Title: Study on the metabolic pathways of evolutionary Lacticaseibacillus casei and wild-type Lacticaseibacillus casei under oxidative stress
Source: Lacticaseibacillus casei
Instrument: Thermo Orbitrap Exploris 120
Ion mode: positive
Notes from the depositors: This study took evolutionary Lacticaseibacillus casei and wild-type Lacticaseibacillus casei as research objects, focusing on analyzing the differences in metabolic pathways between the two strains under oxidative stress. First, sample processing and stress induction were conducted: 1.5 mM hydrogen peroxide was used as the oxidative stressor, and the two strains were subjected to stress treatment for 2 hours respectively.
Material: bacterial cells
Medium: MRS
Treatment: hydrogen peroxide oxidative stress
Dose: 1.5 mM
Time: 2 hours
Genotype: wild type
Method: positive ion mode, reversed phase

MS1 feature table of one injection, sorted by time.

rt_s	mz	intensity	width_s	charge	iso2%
186	377.2036	3.1e6	2	-	-
186	854.3972	2.8e6	3	2	-
186	770.3589	2.3e6	2	-	-
186	630.3098	2.1e6	3	-	-
186	560.9262	4.8e6	2	3	-
186	570.2691	3.4e6	2	2	-
186	634.6384	3.2e6	2	3	-
186	622.2833	2.7e6	2	1	-
186	903.3897	2.5e6	2	2	-
186	320.1820	2.2e6	2	-	-
186	310.1403	2.1e6	3	-	-
186	324.1558	2.0e6	2	-	-
186	786.7103	1.9e6	2	-	-
186	553.7934	1.9e6	4	-	-
187	759.8599	6.4e6	2	2	-
187	718.8558	6.3e6	2	2	-
187	951.4545	5.5e6	3	2	-
187	753.8206	4.4e6	2	2	-
187	846.9157	3.5e6	2	2	-
187	661.3298	3.2e6	2	2	-
187	207.6210	2.5e6	2	-	-
187	550.7843	2.3e6	2	-	-
187	359.2656	2.2e6	2	-	-
187	741.8478	2.1e6	2	2	-
187	659.3381	2.0e6	2	-	-
187	660.3179	1.9e6	2	-	-
187	802.8443	1.8e6	2	-	-
187	768.3778	1.0e7	2	2	-
187	256.1755	7.5e6	2	-	-
187	419.2327	6.4e6	2	2	-
187	288.1919	5.6e6	3	-	-
187	261.1310	5.0e6	2	-	-
187	440.7546	4.3e6	4	2	-
187	558.2903	3.7e6	8	-	-
187	338.1712	2.8e6	2	-	-
187	180.6381	2.8e6	4	-	-
187	444.5619	2.8e6	3	3	-
187	467.2967	2.7e6	2	-	-
187	324.1456	2.6e6	2	-	-
187	667.3428	2.3e6	2	-	-
187	323.6739	2.1e6	2	-	-
187	369.2134	2.0e6	2	-	-
187	559.2701	1.9e6	5	-	-
187	551.2932	1.8e6	3	-	-
187	588.9646	6.3e6	3	3	-
187	497.7098	3.1e6	2	2	-
187	293.1840	2.9e6	2	-	-
187	851.3884	2.8e6	3	2	-
187	334.1401	2.2e6	2	-	-
187	739.3719	2.1e6	3	-	-
187	421.2062	2.1e6	2	2	-
187	360.2131	1.9e6	2	-	-
188	278.6582	5.9e6	2	2	-
188	503.2465	4.7e6	2	1	-
188	276.1499	3.9e6	3	-	-
188	201.1234	2.2e6	2	-	-
188	313.6609	4.9e6	3	2	-
188	613.3312	4.7e6	2	1	-
188	346.2228	3.5e6	2	-	-
188	719.8571	3.3e6	3	2	-
188	674.3163	3.0e6	2	3	-
188	828.3717	3.0e6	3	1	-
188	711.2607	2.5e6	2	-	-
188	682.8076	2.3e6	2	2	-
188	260.1606	1.3e7	2	1	-
188	240.1524	9.4e6	3	-	-
188	384.7723	8.9e6	2	2	-
188	444.2224	8.0e6	2	2	-
188	744.3531	7.5e6	3	1	-
188	302.2074	4.3e6	2	-	-
188	270.1925	4.3e6	2	-	-
188	626.3165	4.0e6	3	-	-
188	261.1446	3.9e6	2	-	-
188	642.3104	3.4e6	2	1	-
188	203.1391	3.3e6	2	-	-
188	867.9000	2.8e6	2	2	-
188	184.6183	2.2e6	4	-	-
188	180.1363	1.2e7	4	-	-
188	584.2680	5.8e6	3	1	-
188	657.3272	5.2e6	2	2	-
188	194.1394	5.0e6	3	2	-
188	439.2247	4.1e6	2	2	-
188	834.3943	3.1e6	2	3	-
188	447.2268	2.3e6	2	1	-
188	302.1709	2.1e6	2	-	-
189	215.6548	6.4e6	2	2	-
189	927.7823	5.0e6	2	3	-
189	795.7077	4.7e6	2	3	-
189	512.2831	4.7e6	2	2	-
189	391.2078	4.1e6	11	-	-
189	263.1734	2.9e6	26	-	-
189	260.1969	2.8e6	2	-	-
189	669.3583	2.7e6	2	1	-
189	396.1766	2.7e6	2	-	-
189	523.2617	2.3e6	2	-	-
189	777.8659	2.1e6	4	-	-
189	376.1870	8.8e6	2	1	-
189	244.6574	4.4e6	2	-	-
189	295.1652	3.7e6	2	-	-
189	316.1865	3.2e6	2	-	-
